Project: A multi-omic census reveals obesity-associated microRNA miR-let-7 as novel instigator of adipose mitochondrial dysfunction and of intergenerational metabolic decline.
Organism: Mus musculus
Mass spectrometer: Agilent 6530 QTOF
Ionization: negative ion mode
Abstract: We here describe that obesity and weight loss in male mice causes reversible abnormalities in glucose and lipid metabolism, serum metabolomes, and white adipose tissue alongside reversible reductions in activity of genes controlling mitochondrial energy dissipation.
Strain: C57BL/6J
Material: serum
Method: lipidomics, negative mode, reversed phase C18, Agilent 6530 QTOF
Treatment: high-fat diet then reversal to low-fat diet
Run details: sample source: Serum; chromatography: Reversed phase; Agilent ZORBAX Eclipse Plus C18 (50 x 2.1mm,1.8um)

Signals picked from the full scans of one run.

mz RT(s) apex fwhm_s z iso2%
422.997 781 1.3e3 23 - -
370.008 781 1.2e3 3 - -
857.014 781 1.1e3 10 - -
367.029 781 1.1e3 6 - -
376.106 781 1.1e3 10 - -
520.969 782 2.2e3 5 - -
169.065 782 1.5e3 15 - -
337.233 782 1.2e3 8 - -
170.010 782 1.2e3 12 - -
401.131 782 1.1e3 3 - -
113.075 782 3.3e3 6 - -
692.006 782 1.2e3 5 - -
195.088 782 1.1e3 9 - -
155.031 783 1.8e3 7 - -
375.001 783 1.4e3 9 - -
203.105 783 1.3e3 22 - -
889.002 783 1.1e3 22 - -
483.135 783 1.2e3 7 - -
538.030 783 1.1e3 14 - -
489.294 783 1.1e3 16 - -
695.014 784 1.7e3 41 - -
486.993 784 1.3e3 34 - -
182.992 784 1.1e3 14 - -
958.981 785 1.4e3 19 - -
239.006 785 1.3e3 14 - -
881.038 785 1.2e3 5 - -
101.003 785 2.0e3 2 - -
139.011 785 1.5e3 44 - -
373.205 785 1.4e3 9 - -
225.026 786 2.0e3 5 - -
465.020 786 1.5e3 21 - -
301.012 786 1.2e3 6 - -
241.098 786 1.5e3 4 - -
202.036 786 1.2e3 6 - -
594.979 786 1.1e3 7 - -
174.006 787 1.3e3 24 - -
692.000 788 1.3e3 7 - -
142.120 788 1.3e3 6 - -
299.149 788 1.2e3 8 - -
358.998 788 2.0e3 28 - -
146.973 788 1.7e3 34 - -
270.092 789 1.4e3 3 - -
610.002 789 1.2e3 6 - -
469.205 789 2.7e3 5 - -
523.004 789 2.0e3 49 - -
325.187 789 1.6e3 63 - -
538.029 789 1.2e3 19 - -
447.034 790 2.9e3 4 - -
289.020 790 1.1e3 6 - -
353.210 790 1.1e3 6 - -
171.100 790 1.1e3 4 - -
253.036 790 2.2e3 11 - -
271.090 790 1.9e3 60 - -
363.137 790 1.1e3 5 - -
382.137 791 1.4e3 37 - -
292.203 791 1.1e3 11 - -
528.987 791 2.6e3 5 - -
977.010 791 1.2e3 19 - -
374.997 791 1.2e3 5 - -
179.064 792 1.2e3 11 - -
594.978 792 1.2e3 3 - -
225.027 792 2.0e3 22 - -
226.985 793 1.3e3 11 - -
793.016 793 1.2e3 22 - -
732.996 793 1.5e3 60 - -
881.032 793 1.1e3 9 - -
155.033 794 1.7e3 11 - -
359.189 794 1.2e3 58 - -
337.236 794 1.2e3 10 - -
198.047 794 1.1e3 11 - -
909.014 794 1.1e3 4 - -
613.021 794 1.4e3 4 - -
327.121 794 1.1e3 3 - -
423.122 795 1.3e3 4 - -
203.107 795 1.3e3 5 - -
383.017 795 1.1e3 26 - -
551.219 795 2.4e3 2 - -
441.000 796 2.3e3 148 - -
241.096 796 1.4e3 12 - -
512.355 796 1.2e3 95 - -
447.021 796 3.0e3 7 - -
581.397 796 1.2e3 7 - -
527.999 796 1.2e3 4 - -
888.999 797 1.2e3 11 - -
423.127 798 1.3e3 9 - -
636.016 798 2.1e3 37 - -
529.008 799 2.4e3 11 - -
309.180 799 1.5e3 4 - -
400.149 799 1.4e3 18 - -
301.012 799 1.4e3 7 - -
169.064 799 1.4e3 14 - -
827.018 799 1.2e3 24 - -
299.149 799 1.2e3 3 - -
240.101 799 2.9e3 35 - -
195.088 799 1.3e3 9 - -
209.008 800 1.6e3 6 - -
139.010 800 1.2e3 5 - -
170.011 800 1.1e3 19 - -
353.212 800 1.4e3 16 - -
1012.988 800 1.3e3 36 - -
294.182 800 1.2e3 6 - -
289.030 800 1.2e3 6 - -
102.937 801 1.3e3 32 - -
404.994 801 1.1e3 18 - -
611.008 801 2.4e3 33 - -
221.005 801 1.3e3 23 - -
174.006 801 1.3e3 22 - -
179.061 801 1.1e3 10 - -
978.997 801 1.1e3 40 - -
270.094 802 1.7e3 34 - -
800.019 802 1.1e3 11 - -
613.013 802 1.8e3 38 - -
449.025 802 1.4e3 8 - -
374.999 802 1.3e3 20 - -
294.184 802 1.2e3 12 - -
581.393 802 1.2e3 10 - -
307.032 803 2.8e3 62 - -
551.221 803 2.3e3 4 - -
693.008 803 2.2e3 43 - -
531.013 803 1.5e3 18 - -
198.047 803 1.4e3 4 - -
309.181 803 1.3e3 2 - -
239.000 803 1.3e3 8 - -
274.966 803 1.1e3 21 - -
483.137 804 1.1e3 25 - -
384.177 804 1.2e3 9 - -
800.029 804 1.1e3 13 - -
650.997 805 1.4e3 34 - -
793.020 805 1.2e3 8 - -
520.965 805 2.0e3 9 - -
299.148 805 1.3e3 11 - -
337.235 805 1.3e3 8 - -
363.989 805 1.1e3 29 - -
198.042 805 1.1e3 7 - -
101.021 806 1.9e3 23 - -
363.252 806 1.2e3 9 - -
359.185 806 1.1e3 4 - -
456.026 806 1.1e3 11 - -
253.036 806 2.5e3 16 - -
848.986 806 1.6e3 162 - -
359.000 807 2.3e3 18 - -
547.021 807 1.2e3 45 - -
151.002 807 1.2e3 27 - -
775.011 807 1.5e3 49 - -
239.004 807 1.2e3 11 - -
384.180 807 1.1e3 12 - -
155.030 808 1.7e3 10 - -
203.106 808 1.4e3 36 - -
1340.988 808 1.1e3 31 - -
523.332 808 1.1e3 41 - -
529.036 809 1.9e3 3 - -
309.176 809 1.5e3 12 - -
261.139 809 1.2e3 53 - -
851.000 809 1.2e3 15 - -
203.102 809 1.1e3 4 - -
520.970 809 2.2e3 47 - -
212.104 809 1.2e3 7 - -
465.018 809 1.2e3 18 - -
359.190 809 1.2e3 25 - -
423.123 810 1.4e3 9 - -
422.995 810 1.4e3 45 - -
538.029 810 1.3e3 19 - -
1207.034 810 1.1e3 3 - -
568.992 810 1.4e3 4 - -
200.976 810 1.1e3 43 - -
498.025 810 1.1e3 12 - -
792.862 811 2.6e3 8 - -
384.939 811 2.0e3 17 - -
769.005 811 1.7e3 52 - -
1080.984 811 1.4e3 30 - -
633.313 811 1.1e3 3 - -
656.888 811 2.1e3 10 - -
301.011 811 1.4e3 17 - -
584.953 811 1.3e3 23 - -
283.037 812 3.0e3 40 - -
611.006 812 2.4e3 16 - -
209.010 812 1.5e3 7 - -
520.912 812 2.2e3 19 - -
404.995 812 1.2e3 7 - -
138.024 812 1.2e3 10 - -
139.010 813 1.4e3 15 - -
202.035 813 1.2e3 7 - -
724.995 813 1.5e3 6 - -
233.036 813 1.3e3 3 - -
1062.008 813 1.3e3 69 - -
977.016 813 1.1e3 12 - -
457.010 813 1.1e3 3 - -
303.004 814 1.4e3 4 - -
382.141 814 1.4e3 8 - -
195.087 814 1.1e3 3 - -
612.315 814 1.9e3 120 - -
209.007 814 1.7e3 10 - -
531.014 814 1.3e3 6 - -
449.018 814 1.3e3 6 - -
363.252 814 1.2e3 36 - -
356.974 814 1.2e3 3 - -
286.188 814 1.1e3 53 - -
203.035 815 1.9e3 88 - -
363.140 815 1.1e3 9 - -
547.019 816 1.1e3 17 - -
529.004 816 2.7e3 5 - -
155.033 816 1.5e3 7 - -
422.134 816 1.3e3 4 - -
353.214 816 1.1e3 23 - -
594.984 816 1.1e3 5 - -
233.033 817 1.6e3 27 - -
457.002 817 1.4e3 11 - -
169.063 817 1.2e3 5 - -
367.035 817 1.2e3 14 - -
102.937 817 1.2e3 25 - -
568.017 817 1.1e3 12 - -
666.960 817 1.1e3 12 - -
636.022 818 1.9e3 4 - -
464.142 818 1.5e3 14 - -
793.014 818 1.3e3 19 - -
142.120 818 1.2e3 4 - -
202.035 818 1.2e3 4 - -
949.012 818 1.2e3 12 - -
170.012 818 1.2e3 18 - -
1061.000 818 1.1e3 39 - -
568.997 818 1.4e3 77 - -
560.995 819 1.4e3 38 - -
422.139 819 1.2e3 3 - -
624.971 819 1.1e3 5 - -
327.122 819 1.1e3 6 - -
309.180 819 1.1e3 2 - -
101.003 820 2.9e3 37 - -
159.080 820 2.9e3 10 - -
423.128 820 1.1e3 3 - -
663.041 820 2.0e3 65 - -
531.023 820 1.1e3 2 - -
447.017 821 3.0e3 8 - -
449.022 821 1.5e3 5 - -
422.130 821 1.4e3 3 - -
580.022 821 1.1e3 3 - -
221.005 821 1.2e3 13 - -
117.058 821 1.2e3 5 - -
171.101 821 1.2e3 6 - -
446.207 822 1.4e3 32 - -
977.020 822 1.3e3 10 - -
289.036 822 1.1e3 2 - -
609.997 822 1.5e3 74 - -
949.004 822 1.4e3 3 - -
404.996 822 1.1e3 11 - -
239.005 823 1.4e3 4 - -
311.172 823 1.9e3 18 - -
363.142 823 1.3e3 34 - -
800.020 823 1.3e3 16 - -
181.070 823 1.1e3 3 - -
308.004 824 2.5e3 63 - -
225.030 824 2.2e3 22 - -
692.001 824 1.4e3 35 - -
523.333 824 1.2e3 21 - -
706.980 824 1.1e3 20 - -
464.138 824 1.8e3 14 - -
373.204 824 1.5e3 36 - -
227.203 824 1.3e3 5 - -
384.181 824 1.2e3 12 - -
219.008 824 1.2e3 9 - -
279.238 825 1.7e3 4 - -
139.011 825 1.6e3 42 - -
146.977 825 1.3e3 3 - -
400.152 825 1.1e3 4 - -
624.975 825 1.1e3 13 - -
888.999 826 1.2e3 22 - -
113.074 827 3.2e3 8 - -
382.134 827 1.4e3 8 - -
896.998 827 1.3e3 16 - -
410.317 827 1.3e3 79 - -
169.063 827 1.3e3 16 - -
241.098 828 1.5e3 12 - -
478.994 828 1.2e3 39 - -
327.118 828 1.1e3 8 - -
271.088 828 1.7e3 7 - -
382.139 828 1.4e3 6 - -
212.103 829 1.2e3 14 - -
198.043 829 1.2e3 3 - -
311.169 830 1.8e3 4 - -
449.027 830 1.4e3 8 - -
445.992 830 1.3e3 86 - -
1183.006 830 1.3e3 76 - -
651.002 830 1.3e3 4 - -
240.983 831 3.0e3 125 - -
663.040 831 2.0e3 12 - -
423.123 831 1.4e3 4 - -
303.003 831 1.3e3 5 - -
352.216 832 1.7e3 109 - -
356.971 832 1.3e3 6 - -
337.236 832 1.1e3 5 - -
467.009 832 1.1e3 12 - -
101.004 833 2.6e3 5 - -
1003.031 833 1.3e3 35 - -
212.100 833 1.3e3 2 - -
151.004 833 1.1e3 13 - -
1014.996 833 1.1e3 32 - -
422.135 833 1.7e3 18 - -
1176.985 833 1.2e3 16 - -
538.032 833 1.1e3 4 - -
633.305 834 1.3e3 4 - -
977.022 834 1.2e3 6 - -
179.065 834 1.2e3 5 - -
155.032 835 1.7e3 20 - -
270.094 835 1.4e3 40 - -
370.019 835 1.2e3 7 - -
363.990 835 1.2e3 23 - -
146.971 835 1.4e3 15 - -
1116.989 835 1.2e3 7 - -
303.010 835 1.2e3 4 - -
520.964 836 2.0e3 6 - -
449.026 836 1.3e3 3 - -
359.187 836 1.2e3 4 - -
203.104 836 1.3e3 12 - -
666.965 836 1.1e3 12 - -
327.115 837 1.1e3 7 - -
113.075 837 3.1e3 4 - -
1012.992 837 1.3e3 40 - -
289.021 838 1.5e3 10 - -
309.175 838 1.5e3 21 - -
827.029 838 1.3e3 43 - -
538.025 838 1.3e3 12 - -
142.120 838 1.3e3 5 - -
547.021 838 1.3e3 11 - -
189.090 838 1.2e3 7 - -
227.206 838 1.1e3 5 - -
527.995 838 1.3e3 38 - -
483.139 838 1.1e3 15 - -
446.204 839 1.4e3 19 - -
239.002 839 1.3e3 4 - -
311.168 839 1.6e3 6 - -
711.022 839 1.4e3 78 - -
423.118 839 1.3e3 8 - -
174.007 839 1.2e3 7 - -
897.004 839 1.2e3 11 - -
1085.028 839 1.1e3 48 - -
456.028 839 1.1e3 16 - -
202.036 839 1.1e3 6 - -
663.044 840 2.2e3 24 - -
233.035 840 1.4e3 7 - -
373.206 840 1.4e3 8 - -
933.005 840 1.3e3 14 - -
499.041 840 2.6e3 182 - -
253.038 840 1.8e3 3 - -
568.997 840 1.4e3 28 - -
373.203 840 1.3e3 8 - -
758.028 840 1.1e3 4 - -
225.030 841 2.3e3 17 - -
732.997 841 1.8e3 63 - -
547.021 841 1.2e3 8 - -
301.015 841 1.2e3 3 - -
581.046 841 2.4e3 7 - -
241.098 841 1.5e3 11 - -
102.935 841 1.2e3 6 - -
101.021 842 1.9e3 5 - -
422.137 842 1.3e3 7 - -
1126.047 842 1.1e3 22 - -
311.171 842 1.4e3 3 - -
487.312 843 1.4e3 4 - -
1185.004 843 1.1e3 16 - -
301.010 843 1.7e3 22 - -
531.025 843 1.3e3 7 - -
581.396 843 1.3e3 35 - -
99.010 843 1.3e3 23 - -
179.065 843 1.2e3 10 - -
337.232 843 1.2e3 12 - -
896.995 843 1.1e3 3 - -
209.008 844 1.7e3 28 - -
353.210 844 1.3e3 13 - -
423.118 844 1.3e3 5 - -
457.006 844 1.3e3 3 - -
308.003 845 2.3e3 6 - -
1029.023 845 1.3e3 27 - -
286.189 845 1.2e3 26 - -
197.967 845 1.2e3 5 - -
239.002 845 1.6e3 4 - -
422.994 845 1.1e3 10 - -
384.178 846 1.4e3 18 - -
370.015 846 1.3e3 4 - -
446.210 846 1.1e3 2 - -
142.118 846 1.5e3 9 - -
733.002 846 1.4e3 6 - -
189.092 846 1.1e3 10 - -
271.090 847 2.0e3 26 - -
325.187 847 1.4e3 43 - -
353.215 847 1.3e3 14 - -
113.074 847 3.3e3 4 - -
520.911 847 1.5e3 4 - -
449.024 847 1.4e3 8 - -
146.974 847 1.3e3 20 - -
101.002 848 2.4e3 18 - -
169.023 848 1.2e3 34 - -
715.335 848 1.1e3 6 - -
447.019 848 3.3e3 13 - -
356.969 848 1.4e3 34 - -
363.253 849 1.1e3 7 - -
195.085 849 1.1e3 6 - -
225.999 850 2.1e3 66 - -
523.331 850 1.1e3 7 - -
367.033 850 1.1e3 4 - -
725.005 850 1.3e3 7 - -
221.006 850 1.2e3 13 - -
